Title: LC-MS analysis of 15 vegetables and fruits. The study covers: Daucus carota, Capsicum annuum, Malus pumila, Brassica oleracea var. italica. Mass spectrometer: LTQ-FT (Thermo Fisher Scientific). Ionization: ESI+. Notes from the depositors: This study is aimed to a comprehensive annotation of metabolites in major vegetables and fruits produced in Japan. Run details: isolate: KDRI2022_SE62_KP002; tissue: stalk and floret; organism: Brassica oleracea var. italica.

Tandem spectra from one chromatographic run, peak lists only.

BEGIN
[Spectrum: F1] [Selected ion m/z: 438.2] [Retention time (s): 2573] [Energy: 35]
# mz	height
204.0	100
292.2	43
421.4	22
146.9	16
420.4	12
218.0	9
275.1	6
274.2	5
221.2	3
318.2	3
172.1	1
END

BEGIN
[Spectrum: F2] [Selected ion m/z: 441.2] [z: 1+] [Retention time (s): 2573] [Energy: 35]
# mz	height
205.0	100
206.1	85
424.2	55
204.0	52
294.2	46
207.1	41
293.2	41
295.2	35
423.3	32
147.9	16
147.0	14
276.1	12
149.0	12
277.2	12
292.2	12
219.1	10
220.1	7
275.2	7
END

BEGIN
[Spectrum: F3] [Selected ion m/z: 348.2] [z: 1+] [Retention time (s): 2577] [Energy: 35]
# mz	height
317.1	100
330.1	86
331.1	54
273.1	52
201.0	41
174.0	19
288.2	7
158.0	5
299.2	4
157.0	4
175.0	4
256.0	3
158.9	3
270.2	2
313.0	2
300.2	2
139.1	2
173.2	2
END

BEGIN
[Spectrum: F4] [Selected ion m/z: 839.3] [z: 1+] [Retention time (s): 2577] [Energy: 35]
# mz	height
471.0	100
369.1	89
472.1	40
309.2	37
710.6	30
642.5	17
719.4	15
291.2	15
677.1	12
709.9	11
774.4	11
822.7	10
796.1	9
804.3	8
829.0	7
337.0	6
821.5	6
794.4	5
END

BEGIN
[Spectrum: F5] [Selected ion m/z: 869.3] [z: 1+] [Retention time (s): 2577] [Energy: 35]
# mz	height
369.1	100
339.2	58
501.0	48
706.9	15
851.0	6
839.7	5
831.9	4
854.5	4
351.2	4
338.5	4
832.7	4
320.8	4
850.2	4
754.5	3
833.6	3
545.0	3
531.0	3
355.1	3
END

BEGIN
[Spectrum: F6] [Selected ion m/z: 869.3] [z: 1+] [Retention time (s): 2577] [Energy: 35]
# mz	height
339.2	100
502.2	75
369.0	66
501.2	66
797.2	55
766.4	52
828.6	46
829.5	38
340.2	38
370.1	36
855.3	32
350.9	30
708.2	30
852.3	23
851.2	23
573.7	19
803.0	19
333.2	18
END

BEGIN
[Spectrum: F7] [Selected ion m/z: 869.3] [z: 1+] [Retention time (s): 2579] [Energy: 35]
# mz	height
369.1	100
339.1	85
501.1	60
851.0	14
707.2	14
351.2	10
321.1	8
530.8	7
706.5	7
516.9	4
664.5	3
747.1	3
782.1	3
837.7	3
722.7	3
544.9	3
731.5	3
834.6	3
END

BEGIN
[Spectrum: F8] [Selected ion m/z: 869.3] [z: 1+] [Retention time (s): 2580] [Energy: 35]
# mz	height
369.1	100
501.1	73
339.2	64
339.9	50
778.3	36
831.8	34
829.4	31
731.4	28
370.1	27
501.8	27
802.2	25
824.2	22
261.1	20
707.7	20
352.0	16
673.5	15
351.0	15
397.1	12
END

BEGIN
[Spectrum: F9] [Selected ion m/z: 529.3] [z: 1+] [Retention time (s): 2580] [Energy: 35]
# mz	height
397.1	100
284.0	14
246.0	10
416.1	3
511.1	3
256.0	2
369.0	2
END

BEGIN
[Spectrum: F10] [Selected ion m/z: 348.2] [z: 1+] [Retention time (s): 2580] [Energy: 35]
# mz	height
331.1	100
318.1	94
317.1	53
274.1	48
332.1	46
330.2	41
201.0	36
273.1	32
202.1	20
174.0	17
175.0	14
289.1	9
158.0	6
300.1	4
288.0	4
157.1	4
158.9	4
176.1	4
END

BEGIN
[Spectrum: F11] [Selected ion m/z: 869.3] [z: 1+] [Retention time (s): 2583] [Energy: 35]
# mz	height
369.1	100
501.0	81
339.1	60
707.0	21
351.2	8
834.8	8
731.4	8
530.9	6
321.1	6
705.8	5
545.1	4
819.0	3
804.1	3
853.3	3
632.0	3
824.8	3
664.4	3
432.4	2
END

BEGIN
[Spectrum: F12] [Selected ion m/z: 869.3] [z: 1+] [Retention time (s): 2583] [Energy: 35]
# mz	height
369.1	100
731.7	79
339.1	74
501.9	56
501.0	53
622.3	52
548.2	34
370.1	29
851.3	28
825.1	28
852.0	28
517.5	26
340.4	25
852.6	23
754.2	23
492.0	22
755.4	21
722.7	20
END

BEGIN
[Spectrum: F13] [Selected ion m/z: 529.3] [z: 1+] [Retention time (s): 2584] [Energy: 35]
# mz	height
397.0	100
284.0	18
246.1	9
511.2	4
368.9	2
256.1	2
416.2	2
512.1	1
END

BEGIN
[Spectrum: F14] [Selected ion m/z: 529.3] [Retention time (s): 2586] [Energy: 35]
# mz	height
397.1	100
284.0	18
246.1	9
511.2	5
416.3	4
256.1	3
369.0	1
END

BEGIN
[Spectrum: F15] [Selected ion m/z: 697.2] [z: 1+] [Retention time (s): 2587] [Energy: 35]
# mz	height
287.0	100
535.0	99
517.1	9
329.2	7
679.2	3
659.7	3
678.1	3
491.2	2
661.0	2
615.1	2
499.1	1
230.9	1
535.6	1
631.1	1
353.0	1
END

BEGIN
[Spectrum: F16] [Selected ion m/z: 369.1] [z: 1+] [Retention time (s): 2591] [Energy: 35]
# mz	height
193.0	100
235.1	34
351.0	31
333.1	24
215.0	20
207.0	18
277.0	10
136.9	8
187.0	6
196.9	6
305.1	5
233.1	5
141.0	4
168.9	4
323.1	4
315.2	3
159.0	2
327.1	2
END

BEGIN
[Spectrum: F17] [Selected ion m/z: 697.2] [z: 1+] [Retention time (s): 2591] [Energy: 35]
# mz	height
535.0	100
287.0	93
517.0	11
329.1	6
679.3	4
659.9	3
287.6	3
678.5	3
642.6	2
660.8	2
591.5	2
491.2	2
674.8	1
624.1	1
392.8	1
499.2	1
580.4	1
394.9	1
END

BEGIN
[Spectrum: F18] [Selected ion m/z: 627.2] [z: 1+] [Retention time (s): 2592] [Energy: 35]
# mz	height
303.0	100
465.1	8
608.4	3
447.0	3
345.1	2
609.3	2
618.6	1
617.5	1
END

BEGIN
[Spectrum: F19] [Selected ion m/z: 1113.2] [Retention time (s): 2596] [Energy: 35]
# mz	height
1079.9	100
1082.9	93
1072.1	65
1075.4	65
1083.8	30
1099.6	28
1089.6	21
1066.9	20
1085.6	18
1077.7	18
1084.6	17
1059.8	14
1018.1	14
1045.8	13
1080.7	12
1065.6	11
1061.0	10
1090.8	9
END

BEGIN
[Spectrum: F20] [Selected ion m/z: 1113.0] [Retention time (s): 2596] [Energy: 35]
# mz	height
1082.8	100
1075.4	25
1077.2	16
1069.9	9
1061.2	8
1083.5	7
1078.0	7
1090.8	6
1080.3	6
1089.3	6
1045.1	6
1073.7	5
1059.2	5
1100.7	4
1085.8	4
1062.1	4
1066.5	4
1039.3	4
END

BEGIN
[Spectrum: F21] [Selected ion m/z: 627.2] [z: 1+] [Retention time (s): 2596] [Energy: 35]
# mz	height
303.1	100
465.2	7
345.2	4
608.5	2
447.2	2
609.3	2
551.3	2
464.6	1
END

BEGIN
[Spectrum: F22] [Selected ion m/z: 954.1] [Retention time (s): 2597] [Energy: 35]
# mz	height
928.4	100
925.9	90
941.5	37
919.2	32
940.8	29
921.5	23
922.3	22
923.4	18
934.6	16
929.3	15
824.7	13
942.1	12
888.9	11
885.4	10
713.0	10
935.4	9
576.2	8
716.3	8
END

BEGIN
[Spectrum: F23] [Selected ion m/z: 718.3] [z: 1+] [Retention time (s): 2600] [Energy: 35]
# mz	height
700.2	100
452.2	89
434.2	82
470.2	48
682.3	27
664.2	20
416.1	11
646.3	10
345.1	9
628.3	8
417.1	4
313.2	3
388.2	2
681.7	2
494.2	2
406.3	2
360.1	2
542.3	2
END

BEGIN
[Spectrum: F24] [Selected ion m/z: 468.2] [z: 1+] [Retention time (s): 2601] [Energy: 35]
# mz	height
234.1	100
204.0	96
292.2	58
322.3	44
451.3	42
450.3	28
176.9	18
147.0	13
275.1	12
304.2	10
274.2	7
248.2	7
318.2	7
218.1	5
305.2	5
144.9	4
155.1	3
172.1	3
END

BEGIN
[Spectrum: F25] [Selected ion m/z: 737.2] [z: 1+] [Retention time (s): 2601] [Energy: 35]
# mz	height
369.0	100
207.1	18
351.0	15
719.2	2
574.9	2
718.3	1
291.0	1
565.0	1
224.9	1
END

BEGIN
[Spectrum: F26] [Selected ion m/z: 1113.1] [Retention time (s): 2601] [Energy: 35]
# mz	height
1083.2	100
1075.4	64
1082.6	47
1079.8	37
1085.8	25
1093.5	16
1099.6	16
1077.6	15
1094.4	15
1088.7	14
1089.5	11
1069.8	10
1072.3	9
1070.7	9
1081.8	8
1080.7	8
1078.5	7
1066.6	7
END

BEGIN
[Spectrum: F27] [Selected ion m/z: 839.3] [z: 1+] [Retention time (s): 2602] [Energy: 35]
# mz	height
471.0	100
369.0	67
820.1	23
806.2	14
821.3	11
309.0	11
576.4	9
801.8	8
798.7	8
826.4	8
575.8	7
676.4	7
611.3	7
765.4	7
823.6	6
308.2	6
630.9	6
775.5	6
END

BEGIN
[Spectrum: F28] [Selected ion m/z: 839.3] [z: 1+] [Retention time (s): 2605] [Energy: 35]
# mz	height
471.2	100
369.1	73
576.4	31
802.5	24
820.6	21
309.1	18
813.7	18
575.5	17
676.8	13
821.4	12
812.4	9
742.5	8
470.6	7
351.2	7
793.0	6
823.0	6
717.5	5
737.7	5
END

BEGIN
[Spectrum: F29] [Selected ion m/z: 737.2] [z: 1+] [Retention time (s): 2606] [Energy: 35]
# mz	height
369.0	100
207.1	14
351.1	13
575.1	3
574.4	2
670.6	2
718.3	2
719.2	2
291.0	1
716.7	1
701.3	1
END

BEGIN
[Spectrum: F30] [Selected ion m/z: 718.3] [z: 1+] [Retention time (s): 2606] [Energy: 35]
# mz	height
700.1	100
434.2	82
452.2	79
470.1	51
682.2	30
664.2	14
646.3	9
416.2	9
345.1	8
628.3	8
313.1	5
417.1	5
388.2	3
360.3	3
493.9	2
406.1	2
542.2	2
435.0	2
END

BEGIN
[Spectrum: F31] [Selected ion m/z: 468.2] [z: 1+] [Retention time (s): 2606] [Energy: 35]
# mz	height
204.0	100
234.1	96
292.2	58
322.2	51
451.3	49
450.3	26
146.9	16
248.2	14
177.0	14
275.1	13
304.2	10
318.2	10
274.2	8
218.2	6
203.2	5
305.3	4
221.0	4
145.0	3
END

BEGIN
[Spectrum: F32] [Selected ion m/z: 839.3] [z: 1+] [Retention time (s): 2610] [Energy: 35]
# mz	height
471.2	100
369.1	71
576.5	33
824.0	28
820.2	24
575.2	15
309.0	14
802.3	13
453.0	12
695.7	11
351.1	10
470.4	9
784.3	9
821.2	9
339.0	9
663.8	9
431.6	8
585.2	8
END

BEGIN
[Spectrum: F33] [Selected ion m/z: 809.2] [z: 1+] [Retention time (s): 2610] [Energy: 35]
# mz	height
471.1	100
339.1	83
309.1	26
748.3	21
786.3	21
790.3	16
675.5	16
773.0	15
646.8	14
671.5	12
291.0	12
612.7	12
798.8	10
765.8	10
484.7	10
760.1	9
719.0	9
779.0	8
END

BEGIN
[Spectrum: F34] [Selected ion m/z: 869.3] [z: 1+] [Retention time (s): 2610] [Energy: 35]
# mz	height
500.7	100
339.0	70
369.2	69
761.4	52
849.9	42
707.1	37
680.6	32
642.6	30
850.8	25
835.1	25
752.2	24
832.4	23
833.6	22
445.2	21
531.5	21
691.9	20
706.4	16
824.4	14
END

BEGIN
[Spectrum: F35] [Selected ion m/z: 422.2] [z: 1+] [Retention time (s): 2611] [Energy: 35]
# mz	height
404.1	100
301.2	31
361.7	23
229.0	16
288.1	16
372.9	16
218.0	16
214.8	15
392.9	15
377.2	14
392.1	14
367.1	14
216.2	14
405.3	13
422.3	13
293.2	13
302.2	13
255.1	12
END

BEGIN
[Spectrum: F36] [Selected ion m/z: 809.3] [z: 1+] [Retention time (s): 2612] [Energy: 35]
# mz	height
471.0	100
339.0	56
772.6	26
309.0	24
790.4	15
765.0	13
291.0	10
647.3	10
321.0	10
516.4	9
746.8	8
791.5	7
504.3	7
646.4	7
586.7	6
687.4	6
742.7	6
692.0	5
END

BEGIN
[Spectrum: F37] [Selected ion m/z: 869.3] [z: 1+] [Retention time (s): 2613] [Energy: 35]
# mz	height
500.9	100
339.1	91
369.1	86
840.3	62
807.0	41
850.5	32
761.8	26
810.4	25
642.5	24
842.2	24
576.6	23
828.2	21
685.4	21
851.5	19
728.0	18
763.5	17
829.3	16
426.3	15
END

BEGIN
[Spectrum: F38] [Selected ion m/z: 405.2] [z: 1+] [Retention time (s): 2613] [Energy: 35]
# mz	height
387.3	100
205.1	80
251.0	68
375.3	26
340.6	20
342.0	20
259.1	19
337.8	18
225.1	16
369.4	16
214.2	16
188.0	16
378.6	16
314.9	15
145.9	14
341.4	13
349.0	13
330.5	12
END

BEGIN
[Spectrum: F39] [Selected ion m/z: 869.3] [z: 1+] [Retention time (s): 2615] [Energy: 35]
# mz	height
369.2	100
806.7	46
339.0	41
761.4	40
850.5	26
501.3	24
854.2	19
835.1	18
851.5	18
843.7	17
857.4	17
810.2	15
782.5	15
321.0	13
840.0	13
832.3	13
626.5	12
642.6	11
END

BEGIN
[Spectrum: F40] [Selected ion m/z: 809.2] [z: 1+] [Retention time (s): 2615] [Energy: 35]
# mz	height
471.1	100
339.1	40
309.0	17
781.5	12
790.2	12
762.5	10
291.1	9
788.5	9
764.4	9
795.7	8
759.5	8
766.0	8
785.4	7
773.5	7
771.2	7
571.9	6
321.3	6
646.3	6
END

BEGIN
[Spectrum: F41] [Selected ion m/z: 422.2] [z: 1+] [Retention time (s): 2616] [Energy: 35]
# mz	height
404.4	100
205.1	29
371.3	23
190.1	18
410.0	17
411.3	16
377.3	15
403.8	14
405.1	13
260.2	12
378.4	12
291.0	11
182.2	11
341.4	11
373.2	10
174.1	10
350.4	9
356.3	9
END

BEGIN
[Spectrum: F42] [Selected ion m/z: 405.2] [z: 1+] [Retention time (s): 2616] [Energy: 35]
# mz	height
387.2	100
251.2	55
319.4	30
389.9	25
388.2	24
342.3	22
383.2	20
351.1	20
188.1	17
303.2	16
369.4	16
359.1	16
274.1	16
377.1	15
146.0	13
375.2	12
361.9	12
395.8	12
END

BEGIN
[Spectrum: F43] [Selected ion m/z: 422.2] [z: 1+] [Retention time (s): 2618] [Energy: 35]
# mz	height
404.2	100
338.7	22
301.0	18
246.2	18
412.9	17
376.7	17
333.2	16
249.2	16
363.9	16
324.2	16
350.2	15
124.8	14
243.4	13
358.1	13
205.2	12
216.0	11
245.1	11
390.2	11
END

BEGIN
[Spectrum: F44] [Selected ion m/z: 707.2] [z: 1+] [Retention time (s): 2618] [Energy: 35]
# mz	height
369.1	100
339.1	37
206.9	30
688.4	15
689.3	14
351.0	12
617.2	9
321.0	8
684.0	6
545.0	5
445.5	4
658.5	3
659.2	3
544.3	2
527.2	2
650.8	2
695.1	2
576.1	2
END

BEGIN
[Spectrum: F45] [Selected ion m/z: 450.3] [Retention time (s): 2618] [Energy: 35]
# mz	height
225.2	100
261.2	36
387.3	13
432.4	11
405.1	11
242.5	10
146.9	8
203.9	8
287.3	7
224.4	7
404.2	6
279.0	6
369.3	6
243.2	5
206.9	5
366.7	4
235.1	3
423.8	3
END

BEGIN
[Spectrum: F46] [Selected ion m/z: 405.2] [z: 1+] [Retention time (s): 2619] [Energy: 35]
# mz	height
274.2	100
374.6	48
395.9	45
356.0	44
387.3	43
375.7	38
397.1	37
361.2	35
357.9	34
261.0	33
343.3	30
342.2	29
386.6	29
251.2	24
307.2	23
271.0	23
316.2	20
318.2	18
END

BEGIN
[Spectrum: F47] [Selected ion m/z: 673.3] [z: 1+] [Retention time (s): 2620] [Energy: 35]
# mz	height
511.3	100
291.1	72
527.3	57
509.4	44
220.0	34
219.1	18
437.2	14
655.3	13
656.3	13
275.3	9
493.2	8
454.2	7
495.4	5
391.3	4
204.1	3
537.4	3
494.3	1
307.0	1
END

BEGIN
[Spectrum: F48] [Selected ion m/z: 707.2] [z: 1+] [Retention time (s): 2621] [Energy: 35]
# mz	height
369.1	100
339.1	50
207.1	35
351.1	10
321.1	10
617.3	8
688.4	8
545.1	6
689.4	6
518.3	3
314.2	3
671.3	3
697.2	3
544.1	2
683.3	2
618.3	2
637.2	2
478.8	2
END

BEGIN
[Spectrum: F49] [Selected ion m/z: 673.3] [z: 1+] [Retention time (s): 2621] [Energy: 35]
# mz	height
511.3	100
291.1	100
527.3	66
509.3	53
220.0	52
512.4	42
528.3	30
510.5	26
219.1	25
292.2	25
656.4	23
437.2	21
655.4	10
493.3	10
657.4	9
275.2	9
454.3	8
438.4	6
END

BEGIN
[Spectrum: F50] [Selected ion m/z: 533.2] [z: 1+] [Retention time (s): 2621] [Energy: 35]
# mz	height
353.2	100
515.3	64
341.0	55
371.1	54
487.8	34
166.9	34
339.1	30
502.6	21
207.1	20
350.3	19
430.4	18
468.9	18
384.1	14
401.1	14
479.5	13
506.1	13
402.2	13
367.4	13
END

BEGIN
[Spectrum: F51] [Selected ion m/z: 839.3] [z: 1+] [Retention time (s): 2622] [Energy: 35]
# mz	height
824.5	100
821.3	96
740.2	94
788.5	89
339.1	63
785.1	61
690.0	59
369.3	55
728.0	53
340.0	49
797.9	49
593.3	49
822.4	44
766.4	43
663.1	42
502.0	42
611.5	42
647.0	40
END

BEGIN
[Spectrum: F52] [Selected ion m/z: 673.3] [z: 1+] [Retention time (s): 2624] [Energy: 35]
# mz	height
511.3	100
291.2	76
527.3	61
509.3	43
220.1	38
656.4	16
437.3	16
219.0	15
655.3	9
493.3	8
454.4	8
275.2	5
391.2	2
204.2	2
537.3	2
494.4	2
512.4	1
528.2	1
END

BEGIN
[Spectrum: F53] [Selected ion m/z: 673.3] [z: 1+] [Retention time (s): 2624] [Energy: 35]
# mz	height
511.3	100
291.2	85
527.3	63
220.1	48
509.3	47
512.4	34
219.2	24
528.4	22
656.3	19
437.3	18
292.2	17
510.3	16
454.2	10
493.4	9
657.4	8
655.4	7
221.1	7
275.2	7
END

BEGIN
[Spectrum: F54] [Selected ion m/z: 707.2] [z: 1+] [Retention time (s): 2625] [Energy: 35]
# mz	height
369.0	100
339.1	53
207.0	27
351.0	16
321.1	6
689.5	5
688.5	4
617.2	4
673.2	4
692.0	3
545.0	2
695.0	2
599.2	2
518.1	2
694.1	2
674.7	2
661.7	2
594.7	2
END

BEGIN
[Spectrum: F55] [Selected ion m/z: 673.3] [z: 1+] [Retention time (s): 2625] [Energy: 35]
# mz	height
512.3	100
528.3	64
291.2	63
292.1	54
510.3	52
511.3	52
220.1	50
513.3	32
657.4	25
529.4	24
527.3	23
221.1	20
219.1	17
509.3	16
438.2	16
656.3	13
293.3	10
658.3	10
END

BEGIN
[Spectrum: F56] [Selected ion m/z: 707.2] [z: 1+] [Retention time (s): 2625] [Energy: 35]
# mz	height
369.1	100
339.0	61
370.1	46
207.1	42
340.1	32
350.9	15
689.4	14
690.2	10
208.1	9
543.3	9
675.5	7
321.0	6
614.4	5
699.0	5
525.2	5
671.2	5
322.1	4
688.8	4
END

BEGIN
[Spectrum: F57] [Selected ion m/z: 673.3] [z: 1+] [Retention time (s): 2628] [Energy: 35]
# mz	height
511.3	100
291.2	77
527.3	62
509.3	43
220.1	38
219.0	20
656.3	15
437.3	14
655.4	10
493.4	7
275.2	6
454.3	6
391.2	3
537.0	2
204.1	2
292.3	1
END

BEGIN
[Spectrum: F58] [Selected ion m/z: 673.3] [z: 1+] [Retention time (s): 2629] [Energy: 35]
# mz	height
511.3	100
291.2	91
527.3	69
509.3	52
220.1	50
512.3	35
510.4	24
219.0	22
528.3	21
437.2	18
656.4	17
292.2	14
655.5	12
454.2	9
657.4	9
275.2	8
493.4	7
221.0	5
END

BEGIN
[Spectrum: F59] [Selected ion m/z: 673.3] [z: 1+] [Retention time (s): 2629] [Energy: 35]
# mz	height
512.3	100
528.3	65
291.2	62
510.4	57
292.2	57
511.4	50
220.1	48
513.3	37
657.4	24
221.1	23
529.4	21
527.3	21
509.3	16
219.1	16
438.3	15
656.4	10
293.3	9
275.3	8
END

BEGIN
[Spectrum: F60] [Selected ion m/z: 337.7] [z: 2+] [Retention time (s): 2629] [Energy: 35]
# mz	height
511.3	100
162.9	81
527.3	45
146.9	37
512.3	13
528.4	4
163.9	2
144.9	2
147.9	1
119.0	1
319.2	1
END
